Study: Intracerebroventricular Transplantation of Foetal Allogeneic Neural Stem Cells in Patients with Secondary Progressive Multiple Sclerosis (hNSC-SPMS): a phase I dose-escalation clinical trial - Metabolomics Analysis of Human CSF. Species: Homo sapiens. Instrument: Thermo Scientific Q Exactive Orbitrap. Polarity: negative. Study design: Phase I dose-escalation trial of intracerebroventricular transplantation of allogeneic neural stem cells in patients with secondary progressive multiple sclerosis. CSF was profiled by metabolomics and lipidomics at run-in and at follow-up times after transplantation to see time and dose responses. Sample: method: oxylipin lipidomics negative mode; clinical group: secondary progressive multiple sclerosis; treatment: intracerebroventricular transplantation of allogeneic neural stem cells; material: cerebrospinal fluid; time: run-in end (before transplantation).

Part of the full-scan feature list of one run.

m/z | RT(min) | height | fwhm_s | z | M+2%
378.2763 | 5.69 | 7.8e4 | 7 | - | -
211.0458 | 5.69 | 7.3e4 | 3 | - | -
297.5820 | 5.69 | 7.2e4 | 1 | - | -
150.9877 | 5.69 | 7.2e4 | 1 | - | -
301.0410 | 5.69 | 6.4e4 | 2 | - | -
717.1054 | 5.69 | 6.3e4 | 2 | - | -
243.0532 | 5.69 | 6.1e4 | 3 | - | -
313.4944 | 5.69 | 6.1e4 | 2 | - | -
238.6710 | 5.69 | 6.1e4 | 2 | - | -
340.2036 | 5.69 | 6.0e4 | 7 | - | -
222.6780 | 5.69 | 5.8e4 | 2 | - | -
207.0873 | 5.69 | 4.7e4 | 2 | - | -
583.0273 | 5.69 | 4.2e4 | 2 | - | -
654.3977 | 5.69 | 3.9e4 | 2 | - | -
698.1696 | 5.69 | 3.1e4 | 2 | - | -
164.8207 | 5.69 | 2.0e5 | 2 | - | -
312.5061 | 5.69 | 1.9e5 | 3 | - | -
672.1474 | 5.69 | 1.5e5 | 2 | 1 | 48
499.3644 | 5.69 | 7.2e4 | 3 | - | -
241.0389 | 5.69 | 6.2e4 | 6 | - | -
156.9800 | 5.69 | 4.1e4 | 3 | - | -
736.0945 | 5.69 | 3.5e4 | 2 | - | -
686.1705 | 5.69 | 3.4e4 | 3 | - | -
745.1177 | 5.70 | 8.4e4 | 2 | 1 | 56
187.0969 | 5.70 | 2.8e4 | 2 | - | -
195.8103 | 5.70 | 2.7e4 | 4 | - | -
749.0782 | 5.70 | 2.7e4 | 3 | - | -
212.1287 | 5.70 | 1.9e4 | 5 | - | -
539.4323 | 5.71 | 6.9e4 | 5 | 1 | -
511.2333 | 5.71 | 3.4e4 | 5 | - | -
162.8925 | 5.71 | 3.1e4 | 6 | - | -
143.0702 | 5.71 | 2.1e4 | 3 | - | -
411.1584 | 5.72 | 2.1e4 | 3 | - | -
122.0347 | 5.72 | 8.1e4 | 3 | - | -
475.1317 | 5.73 | 2.1e5 | 2 | 1 | 24
521.1372 | 5.73 | 1.1e5 | 2 | 1 | 26
785.0547 | 5.73 | 8.2e4 | 3 | 1 | 72
432.0322 | 5.73 | 3.2e4 | 5 | - | -
613.0760 | 5.73 | 1.0e5 | 2 | 1 | 40
659.0273 | 5.74 | 1.6e5 | 2 | 1 | 45
795.1479 | 5.74 | 1.3e5 | 2 | 1 | 91
669.1209 | 5.75 | 9.4e4 | 2 | - | -
379.2688 | 5.75 | 3.6e4 | 12 | - | -
151.0502 | 5.76 | 1.1e5 | 3 | - | -
597.0807 | 5.76 | 8.0e4 | 2 | 1 | 36
713.0555 | 5.76 | 2.2e4 | 3 | - | -
701.1660 | 5.76 | 2.7e5 | 3 | 1 | 36
522.3241 | 5.76 | 1.3e5 | 2 | - | -
699.1492 | 5.76 | 1.2e5 | 3 | 1 | -
539.0930 | 5.76 | 1.1e5 | 3 | 1 | 27
695.1662 | 5.76 | 1.1e5 | 3 | - | -
589.0699 | 5.76 | 1.1e5 | 2 | - | -
710.1657 | 5.76 | 1.0e5 | 2 | 1 | 35
519.8382 | 5.76 | 1.0e5 | 2 | - | -
771.1161 | 5.76 | 9.3e4 | 3 | - | -
477.3435 | 5.76 | 9.0e4 | 3 | 1 | -
772.1171 | 5.76 | 8.6e4 | 2 | 1 | 28
304.9644 | 5.76 | 8.4e4 | 2 | - | -
681.1510 | 5.76 | 7.0e4 | 3 | - | -
520.8332 | 5.76 | 5.4e4 | 2 | - | -
641.0145 | 5.76 | 3.9e4 | 5 | - | -
453.0367 | 5.76 | 2.9e4 | 2 | - | -
669.4595 | 5.76 | 2.9e4 | 2 | - | -
393.0171 | 5.76 | 2.8e4 | 2 | - | -
714.1616 | 5.76 | 2.3e4 | 1 | - | -
591.4627 | 5.76 | 2.1e4 | 5 | - | -
641.1071 | 5.77 | 2.9e5 | 5 | 1 | 45
696.1468 | 5.77 | 1.8e5 | 3 | 1 | 58
423.0095 | 5.77 | 1.1e5 | 3 | 1 | -
347.0115 | 5.77 | 1.1e5 | 2 | - | -
465.0566 | 5.77 | 1.0e5 | 3 | 1 | -
682.1511 | 5.77 | 5.4e4 | 2 | - | -
572.1121 | 5.77 | 5.0e4 | 3 | - | -
715.1827 | 5.77 | 4.3e4 | 3 | - | -
739.1916 | 5.77 | 3.9e4 | 1 | - | -
274.9718 | 5.77 | 3.6e4 | 2 | - | -
389.0585 | 5.77 | 3.5e4 | 3 | - | -
571.1108 | 5.77 | 7.5e4 | 3 | - | -
573.1093 | 5.77 | 6.8e4 | 2 | - | -
463.0957 | 5.77 | 6.3e4 | 2 | - | -
415.0926 | 5.77 | 4.4e4 | 2 | - | -
680.1551 | 5.77 | 3.4e4 | 2 | - | -
141.0294 | 5.77 | 3.0e4 | 2 | - | -
317.0187 | 5.77 | 2.0e4 | 2 | - | -
210.0658 | 5.78 | 8.2e4 | 4 | - | -
746.1678 | 5.78 | 7.4e4 | 2 | 1 | 61
773.2056 | 5.78 | 6.3e4 | 3 | 1 | 55
211.0458 | 5.78 | 5.9e4 | 4 | - | -
169.0337 | 5.78 | 4.1e4 | 2 | - | -
642.0160 | 5.78 | 4.0e4 | 2 | - | -
343.0527 | 5.78 | 3.7e4 | 3 | - | -
414.9976 | 5.78 | 3.7e4 | 2 | - | -
301.0056 | 5.78 | 2.7e4 | 2 | - | -
433.0117 | 5.78 | 2.4e4 | 3 | - | -
224.0314 | 5.79 | 2.3e5 | 2 | - | -
316.0747 | 5.79 | 1.8e5 | 3 | 1 | -
593.4792 | 5.79 | 1.1e5 | 4 | 1 | -
167.0192 | 5.79 | 7.1e4 | 3 | - | -
137.0264 | 5.79 | 6.0e4 | 2 | - | -
447.3478 | 5.79 | 3.0e4 | 2 | - | -
